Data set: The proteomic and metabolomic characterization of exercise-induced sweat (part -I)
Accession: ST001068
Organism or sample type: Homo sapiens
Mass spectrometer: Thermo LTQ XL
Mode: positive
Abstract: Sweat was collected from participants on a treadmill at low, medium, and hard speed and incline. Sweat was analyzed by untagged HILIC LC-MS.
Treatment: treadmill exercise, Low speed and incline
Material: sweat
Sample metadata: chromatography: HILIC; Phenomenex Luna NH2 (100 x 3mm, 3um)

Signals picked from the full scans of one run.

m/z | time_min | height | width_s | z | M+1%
125.986 | 11.66 | 1.5e5 | 2 | - | -
74.060 | 11.70 | 2.1e5 | 1 | - | -
186.870 | 11.72 | 2.5e5 | 2 | - | -
61.039 | 11.73 | 3.1e5 | 5 | - | -
74.060 | 11.75 | 2.8e5 | 8 | - | -
83.060 | 11.76 | 3.3e5 | 16 | - | -
64.016 | 11.80 | 3.0e6 | 82 | - | -
79.990 | 11.80 | 8.1e5 | 1 | - | -
60.057 | 11.80 | 5.6e5 | 93 | - | -
86.096 | 11.81 | 2.7e5 | 12 | - | -
124.100 | 11.82 | 7.9e5 | 3 | - | -
94.062 | 11.82 | 6.0e5 | 10 | - | -
186.858 | 11.88 | 2.3e5 | 3 | - | -
72.081 | 11.88 | 2.0e5 | 3 | - | -
122.084 | 11.88 | 4.4e5 | 21 | - | -
166.086 | 11.89 | 1.8e5 | 4 | - | -
195.123 | 11.89 | 2.3e5 | 1 | - | -
166.086 | 11.92 | 1.8e5 | 1 | - | -
166.086 | 11.97 | 1.8e5 | 3 | - | -
73.076 | 11.97 | 1.6e5 | 4 | - | -
83.060 | 12.01 | 2.4e5 | 6 | - | -
70.065 | 12.02 | 1.8e5 | 2 | - | -
90.055 | 12.09 | 3.5e6 | 20 | - | -
116.070 | 12.09 | 1.7e6 | 13 | - | -
166.086 | 12.09 | 9.3e5 | 2 | - | -
150.058 | 12.09 | 8.1e5 | 1 | - | -
76.039 | 12.10 | 9.2e5 | 21 | - | -
120.065 | 12.10 | 3.9e5 | 3 | - | -
72.081 | 12.10 | 1.3e5 | 3 | - | -
86.096 | 12.16 | 3.8e5 | 7 | - | -
132.102 | 12.16 | 3.2e6 | 7 | - | -
106.049 | 12.17 | 1.8e5 | 2 | - | -
87.092 | 12.18 | 1.5e5 | 1 | - | -
124.100 | 12.19 | 2.0e5 | 3 | - | -
195.123 | 12.20 | 2.0e5 | 5 | - | -
72.081 | 12.20 | 1.8e5 | 3 | - | -
186.886 | 12.20 | 2.1e5 | 1 | - | -
186.873 | 12.23 | 2.5e5 | 1 | - | -
124.100 | 12.27 | 2.8e5 | 4 | - | -
186.867 | 12.27 | 2.4e5 | 2 | - | -
